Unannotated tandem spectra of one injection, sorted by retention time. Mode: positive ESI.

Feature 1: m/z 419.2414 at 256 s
85.0803 38
107.1343 14
118.0709 8
127.0648 78
130.0951 22
132.9993 8
135.1190 66
147.0580 7
149.0017 48
164.9546 9
173.0735 26
178.1720 13
188.8503 19
210.9657 9
218.8701 19
238.2393 11
269.2878 8
271.0343 9
272.9846 10
275.0852 58
279.0862 14
291.2933 9
293.1833 100
320.2656 15
325.2932 18
331.2745 12
345.1185 25
355.7869 13
361.1239 24
373.0846 12
378.1213 55
383.2572 10
400.2420 10
401.3110 25
402.4946 9
407.9792 10

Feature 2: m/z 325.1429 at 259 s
91.0858 3
96.0455 4
101.1193 4
109.0350 3
113.0926 3
135.0800 73
137.0928 6
142.9059 100
144.8322 6
153.1646 3
189.0724 9
191.0912 5
197.0196 4
198.0503 3
220.9782 9
223.1484 19
233.2078 4
237.2236 9
243.3016 4
251.2447 3
258.0966 9
261.0774 6
264.3085 3
265.1648 32
279.3349 6
280.3259 8
282.3145 2
289.2639 13
293.2036 2
297.1957 7
307.0516 46
308.2825 19

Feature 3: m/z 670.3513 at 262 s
173.1551 4
255.2947 4
342.1477 4
384.3462 7
386.2856 5
414.5009 4
419.4379 7
447.3204 4
468.1123 4
496.3589 4
518.1648 3
520.0111 7
525.1055 4
526.8405 11
536.3107 11
551.3421 5
555.5166 4
569.3370 4
576.2401 3
588.0419 5
595.0763 4
602.1172 3
609.3972 11
610.3718 100
612.4416 19
613.0693 8
624.4747 4
626.3130 5
628.3409 8
634.5069 3
636.5112 4
638.2604 4
642.3433 20
651.4614 11
652.3495 15
653.3803 8

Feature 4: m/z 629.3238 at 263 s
234.1024 3
327.2571 3
341.0986 2
478.1290 57
518.1818 100
547.1144 7
569.0296 3
578.7064 2
581.5286 3
585.1304 3
593.3110 3
610.6125 5
611.4873 13
612.4359 5

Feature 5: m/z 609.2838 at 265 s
157.0313 2
195.2163 2
257.0264 2
281.2404 3
295.8140 2
307.2621 6
320.8827 3
325.1647 2
365.8473 3
380.2463 2
397.2432 2
409.3740 4
417.2416 4
427.0168 4
438.2870 3
441.1687 5
447.4420 3
461.2749 2
462.4137 2
469.1035 2
493.0600 2
515.3405 3
519.3221 2
527.3009 7
537.2219 2
545.5433 3
548.3666 7
549.2971 5
551.1856 4
565.2946 7
590.4922 5
591.4263 10
592.4096 5
593.3375 16
594.3970 9
609.2926 100

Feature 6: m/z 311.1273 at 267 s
123.1672 8
142.9440 100
149.1592 4
152.0228 13
162.1727 7
165.2148 3
171.0850 2
177.1132 3
181.0549 5
193.1887 3
203.1710 3
218.2271 4
220.0945 4
225.9413 3
238.2435 2
250.2452 3
251.2466 9
252.2794 6
268.2995 25
292.2930 4
293.2806 30
294.1855 3

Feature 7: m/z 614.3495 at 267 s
135.0696 7
173.1091 4
255.2371 4
267.1866 9
305.7947 5
311.0551 34
312.0707 25
325.1529 43
326.2090 24
327.1891 15
359.1471 8
366.2349 5
386.1513 4
401.2766 5
415.3432 4
431.1981 7
432.2376 7
445.3101 4
446.2866 7
480.3967 19
483.4842 5
520.6568 10
521.4126 5
533.1491 15
536.1141 4
537.0068 5
547.4568 19
554.3658 9
556.1096 6
567.9614 8
570.5580 7
578.0344 7
588.3074 11
595.7120 10
596.4529 100
597.5182 49

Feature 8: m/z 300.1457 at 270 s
95.1236 1
95.8561 1
98.1077 1
110.9275 1
112.0880 1
112.9312 1
163.7960 1
180.1353 1
238.2170 2
239.2195 3
239.2499 5
300.1455 100

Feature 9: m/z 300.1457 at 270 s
86.1161 2
114.1140 4
155.1328 4
159.1067 4
179.0986 3
232.0576 2
238.2612 100
239.2464 81
240.2415 2
254.2745 4
273.3080 3
279.9742 3
281.2770 4
282.2682 38
283.2078 22

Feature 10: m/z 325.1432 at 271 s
135.0807 7
142.9389 100
145.1554 2
163.8241 2
232.2076 4
233.2099 2
264.2328 4
265.3141 3
294.9426 2
325.1429 80

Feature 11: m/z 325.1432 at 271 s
83.0405 5
91.0737 2
135.1458 52
143.0379 85
187.2132 2
191.1656 8
243.2383 2
261.2872 26
263.2418 7
264.2190 100
265.1545 20
267.2818 8
279.0911 16
282.3391 14
293.2341 38
306.2699 18
307.2943 39

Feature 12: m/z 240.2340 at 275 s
72.0956 22
80.9587 5
89.0608 3
127.1549 36
134.1699 7
150.1006 10
155.0718 11
168.0954 17
181.2016 43
204.1221 23
206.2473 5
222.1999 26
223.2633 100

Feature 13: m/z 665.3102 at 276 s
173.0716 10
270.0775 7
358.8522 7
367.2463 10
373.3701 10
381.2610 8
401.3080 10
406.8538 11
410.1717 11
431.2539 7
446.9604 12
456.9568 15
463.1272 7
464.9861 8
469.1692 12
483.1734 13
485.2865 7
515.5331 7
529.2540 8
530.2620 17
531.3051 24
552.3837 17
558.7955 13
572.1624 10
580.1250 13
583.2534 100
605.4190 50
606.1594 9
607.4146 33
609.9037 10
622.5621 7
623.4128 13
629.3179 23
633.4938 32
637.7637 28
647.2795 53

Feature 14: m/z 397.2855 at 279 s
111.1192 3
117.1565 100
149.0935 3
164.0582 4
230.2156 4
263.0646 2
269.2553 3
271.2228 94
282.3059 4
286.0117 3
291.3256 5
315.0639 2
319.2625 2
321.3347 6
335.3552 5
336.3183 28
337.2281 16
339.3702 44
352.7534 5
361.3684 6
378.7729 9
379.4376 5
380.4708 10
388.8161 7

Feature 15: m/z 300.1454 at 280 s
90.0554 1
110.9394 1
136.9097 1
155.0526 1
183.8568 1
205.9651 1
238.2166 1
239.2210 2
239.2489 1
300.1453 100

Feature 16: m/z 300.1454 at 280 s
72.1019 5
90.0831 13
102.1161 2
112.0220 3
128.0952 5
155.0402 5
156.0998 2
185.0186 2
199.2216 3
212.2142 3
213.0468 6
215.0816 4
238.2302 78
239.2270 79
240.2695 16
254.2111 7
255.2382 4
268.2522 4
282.2680 100
283.1991 35
283.9011 4

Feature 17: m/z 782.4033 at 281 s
184.1213 5
193.0815 6
323.9053 6
413.4092 4
417.9694 7
430.4822 5
477.9384 5
507.0052 7
540.0632 7
542.6062 5
544.5546 11
582.4709 11
598.7087 5
599.6744 22
607.4495 7
625.2691 9
654.4345 7
662.2656 5
667.8816 6
668.5331 5
683.8103 9
697.4885 10
700.2301 6
710.4925 8
712.4567 9
719.2931 15
721.5396 6
723.5132 100
724.4370 9
746.5456 50
747.5261 16
748.4273 4
749.4743 5
752.9259 9
764.2831 32
765.5070 50

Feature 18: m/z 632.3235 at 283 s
134.9660 13
219.1374 2
237.0136 3
419.2085 17
447.1717 12
503.1988 5
521.1913 100
595.8112 2
597.2147 27
613.4945 2
614.5609 3
615.3303 4

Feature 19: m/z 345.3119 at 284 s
102.0795 9
119.0801 54
147.1876 2
226.2353 4
241.2484 6
242.2704 11
284.2415 33
327.3052 100

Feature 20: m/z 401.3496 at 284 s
142.0915 5
199.2300 8
218.9710 100
235.0945 4
242.7603 3
253.2069 5
257.3054 5
261.2552 4
266.1160 5
269.1456 3
270.1671 4
300.2701 4
301.3078 6
313.2033 13
323.0421 3
329.2731 4
342.2833 3
343.3517 30
358.2754 3
362.7348 6
367.3705 3
383.3328 16
392.2383 3

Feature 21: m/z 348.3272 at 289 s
91.1131 72
136.0427 3
136.9076 6
163.0818 13
189.1164 11
199.1576 22
226.2131 6
236.2499 5
238.8839 20
240.2047 100
241.2322 3
251.0483 17
258.0369 10
263.0226 13
266.0167 4
288.3546 18
290.9923 13
302.3646 5
331.2880 29
340.0223 17

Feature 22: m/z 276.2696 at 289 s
90.0952 5
107.0505 10
159.0538 4
218.2201 100
221.0262 12
230.2717 4
234.1818 5
235.1841 25
241.1693 2
248.1337 13
259.1249 32

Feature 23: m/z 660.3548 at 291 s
191.1645 7
209.1883 5
352.1861 3
358.2483 3
419.3822 3
457.2986 5
475.3861 23
492.5497 6
493.3230 89
507.4019 3
531.3414 5
549.2344 3
563.5385 5
569.6681 3
584.2339 2
602.4459 3
625.3897 19
640.7406 2
643.3851 100

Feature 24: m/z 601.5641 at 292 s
171.1744 6
178.1358 3
240.2965 4
301.2538 100
302.3435 5
306.7512 3
313.2767 4
322.2833 3
325.1142 7
326.2359 4
351.2686 3
376.2594 4
379.1920 6
385.1695 3
387.4258 10
390.0779 22
407.3170 3
422.2244 5
441.2482 3
450.3001 3
467.3609 3
485.1195 4
510.8798 8
516.2584 5
517.1238 5
519.2437 3
540.6865 13
541.3940 12
542.5234 7
543.2634 23
559.0507 4
566.4724 10
569.5060 7
575.1397 6
584.4456 20
585.2875 13

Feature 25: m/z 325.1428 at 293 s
135.0808 10
142.9389 100
233.0594 3
264.2330 73
282.2215 8
325.1431 72

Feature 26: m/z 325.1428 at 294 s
135.0930 9
142.9127 11
263.2997 8
264.2956 100
279.2030 11
307.3820 5

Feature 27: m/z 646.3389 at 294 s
135.0575 12
419.2916 11
535.3185 100
565.2324 2
611.2726 26
628.5461 4
629.5377 3

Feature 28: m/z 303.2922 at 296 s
92.8811 3
98.0219 3
157.0558 3
220.9725 6
240.2331 11
241.2360 25
242.2395 100
303.2898 41

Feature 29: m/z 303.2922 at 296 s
240.2381 23
241.2390 100
242.2442 64

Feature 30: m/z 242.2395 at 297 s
84.0440 11
141.9583 11
155.1819 63
202.0304 5
225.2785 100

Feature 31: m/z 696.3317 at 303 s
227.1224 19
265.1427 3
379.8595 6
394.9749 4
398.4150 6
402.2520 5
485.3063 9
491.5538 5
493.4314 100
511.3806 19
518.4282 5
544.3961 8
551.3394 6
608.5024 3
611.2048 14
616.5873 7
633.2147 6
636.3352 26
641.9074 7
643.4531 7
661.4558 5
677.1771 2
678.4609 12
679.5165 24

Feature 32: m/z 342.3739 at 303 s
189.1902 41
199.1492 16
207.2527 35
237.1968 19
288.2798 17
300.3757 18
314.3477 19
324.3604 100

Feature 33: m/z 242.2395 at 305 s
57.0716 6
59.0320 7
68.0858 6
110.1125 4
153.1139 5
183.1782 14
184.2259 100
185.1073 8
212.2484 13
213.1068 4
224.1794 36

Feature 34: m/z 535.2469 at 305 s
233.0437 26
251.1556 13
254.0442 7
269.2520 4
285.3357 13
309.2793 9
314.7554 10
316.9264 12
325.1476 33
328.7926 18
333.1373 4
334.8558 18
341.2342 21
353.1850 7
355.1575 23
397.2839 13
415.4667 7
419.2662 11
441.3068 18
447.2178 11
449.5445 8
452.1612 10
457.3624 4
475.1497 31
476.1024 9
477.2593 7
492.2835 12
502.2159 7
505.6509 27
506.8087 6
516.4879 23
517.4606 100
518.3049 58
520.4540 13
525.5104 5
526.5987 8

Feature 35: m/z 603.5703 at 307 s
175.0786 10
177.1414 10
184.1324 10
207.0808 7
240.2650 11
267.2215 8
268.0992 10
281.3006 9
301.2259 61
302.3415 100
323.3683 33
325.1851 16
327.9751 42
337.3108 12
361.0490 22
361.8075 12
374.9067 11
401.4117 7
465.3468 37
492.5225 9
493.4387 21
505.2635 10
509.3027 11
516.3663 8
520.7505 10
529.6808 24
535.2905 8
542.4548 22
543.2543 7
544.4258 8
545.3206 9
561.4055 15
564.4399 8
584.7135 29
585.6887 12
586.4169 70

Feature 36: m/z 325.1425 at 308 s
107.0930 2
135.0589 17
142.9123 100
171.1538 2
175.1864 3
193.1834 2
231.1087 3
262.2641 15
263.3141 82
264.3183 27
279.3123 8
282.3073 6
293.1610 5
297.2427 2

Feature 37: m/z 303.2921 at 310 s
240.2512 22
241.2514 100
242.2274 90

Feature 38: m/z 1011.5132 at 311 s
275.1858 25
285.2081 3
325.2673 2
493.4346 11
519.2021 58
542.4277 5
558.4270 4
559.3453 100
560.3217 3
709.3798 7
777.4267 3
802.1211 3
803.4724 52
842.9301 12
843.5705 71
929.6486 4
938.5975 7
950.7125 9
951.6830 14
969.6331 4
993.5582 5
994.5611 74
995.3580 3

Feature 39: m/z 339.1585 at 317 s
142.9390 82
302.2848 3
303.2872 2
339.1585 100

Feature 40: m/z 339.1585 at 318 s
135.1282 4
142.9435 100
156.2057 4
161.1305 2
165.1231 3
201.0107 5
220.9845 4
230.1294 5
247.0057 9
252.3023 4
253.0453 3
262.1353 3
278.2369 9
279.2834 11
283.1271 15
296.2692 17
297.0225 11
298.2600 5
302.3498 95
303.3638 59
307.2946 5
321.3876 67
322.3922 16

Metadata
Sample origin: Homo sapiens
MS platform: LTQ Orbitrap Velos
Study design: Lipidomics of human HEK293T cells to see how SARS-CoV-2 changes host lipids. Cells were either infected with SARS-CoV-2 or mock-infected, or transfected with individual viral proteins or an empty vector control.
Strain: HEK293T
Time: 48 h
Treatment: viral protein ORF3a plasmid
Material: cells
Data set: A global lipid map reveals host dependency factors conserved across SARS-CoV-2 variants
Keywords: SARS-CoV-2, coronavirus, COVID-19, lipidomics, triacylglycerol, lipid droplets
